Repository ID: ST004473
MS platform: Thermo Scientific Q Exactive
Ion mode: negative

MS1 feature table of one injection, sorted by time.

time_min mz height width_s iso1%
3.76 186.104 1.4e5 93 -
3.76 214.055 7.5e4 27 -
3.77 181.077 5.6e4 13 -
3.79 95.010 5.0e4 21 -
3.79 149.969 4.2e4 14 -
3.79 381.374 4.1e4 44 -
3.80 134.025 1.0e5 34 -
3.80 401.088 9.5e4 16 22
3.81 105.979 1.0e5 15 -
3.83 297.244 2.1e5 23 21
3.83 239.060 1.5e5 27 -
3.83 223.029 1.2e5 36 -
3.83 121.944 1.1e5 64 -
3.83 145.087 9.8e4 17 -
3.83 213.015 8.0e4 28 -
3.83 160.954 6.0e4 30 -
3.83 313.079 6.0e4 21 -
3.83 512.269 5.6e4 15 -
3.84 248.973 1.7e5 73 -
3.84 367.358 8.0e4 47 30
3.84 257.240 7.1e4 8 -
3.84 339.927 6.1e4 13 -
3.85 162.056 1.8e5 17 9
3.85 144.101 4.4e4 4 -
3.85 395.390 4.0e4 40 -
3.85 133.077 3.8e4 42 -
3.86 146.966 3.6e5 15 -
3.86 163.113 3.8e4 25 -
3.87 165.041 1.5e5 35 -
3.87 81.046 1.5e5 49 -
3.87 205.160 1.0e5 33 -
3.87 241.073 1.0e5 6 -
3.87 357.938 4.4e4 16 -
3.87 397.352 4.2e4 28 -
3.87 149.010 4.0e4 22 -
3.87 166.018 3.9e4 13 -
3.87 403.307 3.8e4 20 -
3.88 119.947 3.1e5 64 -
3.88 158.956 6.9e4 28 -
3.88 214.109 5.2e4 16 -
3.88 337.312 4.4e4 47 -
3.88 255.104 4.3e4 7 -
3.88 180.030 3.7e4 47 -
3.89 158.125 3.0e5 9 -
3.89 141.011 7.9e4 28 -
3.89 182.046 7.6e4 7 -
3.91 257.925 6.4e4 40 -
3.91 259.921 4.6e4 40 -
3.92 157.997 2.2e5 6 -
3.92 396.349 1.6e5 30 -
3.92 121.041 7.5e4 15 -
3.93 95.025 3.4e5 7 -
3.93 329.923 7.6e4 28 -
3.94 167.061 3.7e5 9 10
3.94 159.056 3.3e5 20 10
3.94 276.932 1.1e5 39 -
3.94 143.061 6.5e4 27 -
3.94 152.002 6.3e4 18 -
3.94 249.088 5.5e4 8 -
3.95 330.919 3.2e5 30 24
3.95 158.125 1.9e5 3 -
3.95 107.050 7.5e4 24 -
3.95 257.240 6.1e4 12 -
3.95 391.289 5.8e4 19 -
3.95 255.364 4.8e4 4 -
3.95 328.110 4.7e4 12 -
3.96 258.921 2.5e5 40 -
3.96 187.098 1.0e5 18 -
3.97 100.946 1.0e5 10 -
3.97 276.978 8.0e4 28 -
3.97 300.115 4.7e4 8 -
3.98 173.004 1.6e5 4 -
3.98 185.155 1.5e5 19 -
3.98 132.082 1.2e5 14 -
3.98 295.228 7.8e4 17 -
3.98 243.054 5.5e4 6 -
3.98 161.036 4.5e4 25 -
3.99 293.180 2.0e5 17 14
3.99 203.083 8.7e4 14 -
3.99 199.007 6.4e4 21 -
3.99 353.201 6.3e4 19 -
3.99 95.976 5.3e4 13 -
3.99 108.046 5.3e4 22 -
3.99 133.992 4.9e4 15 -
3.99 213.964 4.4e4 10 -
3.99 337.206 4.4e4 27 -
3.99 117.929 4.2e4 15 -
4.00 116.929 3.7e5 21 -
4.00 98.949 3.4e5 10 -
4.00 269.213 3.3e5 12 14
4.00 146.025 3.2e5 69 -
4.00 166.051 3.1e5 7 -
4.00 421.227 1.8e5 18 25
4.00 110.976 1.3e5 17 -
4.00 181.992 9.5e4 15 -
4.00 279.164 7.8e4 16 -
4.00 135.945 7.2e4 7 -
4.00 191.980 6.9e4 8 -
4.00 150.056 5.2e4 10 -
4.00 241.039 5.0e4 5 -
4.00 321.211 4.9e4 10 -
4.01 365.247 2.7e5 7 16
4.01 130.957 1.8e5 7 -
4.01 327.077 1.7e5 10 -
4.01 97.965 1.3e5 9 -
4.01 248.080 1.2e5 10 29
4.01 309.175 1.1e5 22 -
4.01 131.071 8.5e4 17 -
4.01 108.022 7.7e4 22 -
4.01 329.153 6.7e4 7 -
4.01 248.034 6.7e4 11 -
4.01 147.012 6.3e4 14 -
4.01 99.009 6.2e4 21 -
4.01 172.142 6.1e4 13 -
4.01 124.984 5.2e4 5 -
4.01 167.035 5.2e4 20 -
4.01 463.284 5.0e4 7 -
4.01 170.051 4.9e4 12 -
4.01 196.025 4.5e4 34 -
4.04 217.062 3.6e5 6 -
4.04 393.278 3.5e5 7 20
4.04 173.072 2.6e5 6 -
4.04 369.069 1.6e5 6 -
4.04 136.040 1.4e5 10 -
4.04 84.009 1.4e5 10 -
4.04 372.304 1.2e5 6 -
4.04 289.102 1.1e5 6 -
4.04 319.241 1.0e5 5 -
4.04 144.035 1.0e5 8 -
4.04 291.210 1.0e5 4 -
4.04 205.075 1.0e5 4 -
4.04 187.055 9.4e4 6 -
4.04 132.954 8.6e4 9 -
4.04 117.983 7.5e4 6 -
4.04 253.039 7.4e4 4 -
4.04 146.032 7.0e4 8 -
4.04 254.071 6.7e4 5 -
4.04 200.093 6.4e4 6 -
4.04 158.028 5.9e4 6 -
4.04 371.066 5.8e4 4 -
4.04 212.129 5.6e4 5 -
4.04 279.160 5.2e4 5 -
4.04 119.980 4.9e4 12 -
4.04 237.044 4.6e4 4 -
4.04 374.302 4.5e4 4 -
4.06 255.055 4.0e5 7 -
4.06 254.023 3.9e5 6 -
4.06 123.949 3.3e5 9 -
4.06 146.061 3.3e5 6 -
4.06 162.020 2.6e5 7 -
4.06 93.035 2.5e5 9 -
4.06 233.003 2.0e5 6 -
4.06 229.044 1.8e5 6 -
4.06 331.480 1.8e5 6 -
4.06 165.019 1.6e5 6 -
4.06 149.061 1.2e5 8 -
4.06 256.020 1.2e5 6 -
4.06 409.093 1.1e5 6 -
4.06 257.052 1.1e5 9 -
4.06 131.038 9.9e4 7 -
4.06 299.260 9.1e4 9 -
4.06 118.066 6.1e4 5 -
4.06 227.166 4.9e4 6 -
4.06 113.025 4.6e4 98 -
4.06 311.223 4.6e4 6 -
4.06 189.067 4.3e4 12 -
4.09 329.483 4.0e5 6 -
4.09 248.980 3.7e5 9 -
4.09 328.485 3.6e5 6 -
4.09 301.983 3.5e5 9 -
4.09 125.946 3.3e5 9 -
4.09 219.078 3.1e5 7 -
4.09 164.035 3.1e5 7 -
4.09 116.051 2.8e5 7 9
4.09 303.980 2.8e5 9 -
4.09 283.097 2.7e5 4 -
4.09 330.482 2.7e5 6 -
4.09 462.990 2.6e5 9 34
4.09 250.977 2.5e5 9 -
4.09 762.510 2.5e5 7 57
4.09 246.983 2.4e5 9 -
4.09 355.985 2.3e5 6 -
4.09 199.970 2.2e5 9 -
4.09 195.089 2.2e5 4 -
4.09 356.984 2.1e5 6 -
4.09 217.043 2.1e5 6 -
4.09 354.986 1.9e5 6 -
4.09 460.993 1.8e5 9 -
4.09 108.920 1.8e5 7 -
4.09 738.509 1.8e5 7 42
4.09 106.923 1.7e5 9 -
4.09 188.036 1.6e5 7 -
4.09 327.486 1.6e5 6 -
4.09 271.228 1.5e5 6 -
4.09 299.986 1.4e5 9 -
4.09 156.030 1.3e5 4 -
4.09 357.982 1.1e5 6 -
4.09 91.967 1.0e5 9 -
4.09 305.977 1.0e5 9 -
4.09 267.091 1.0e5 9 -
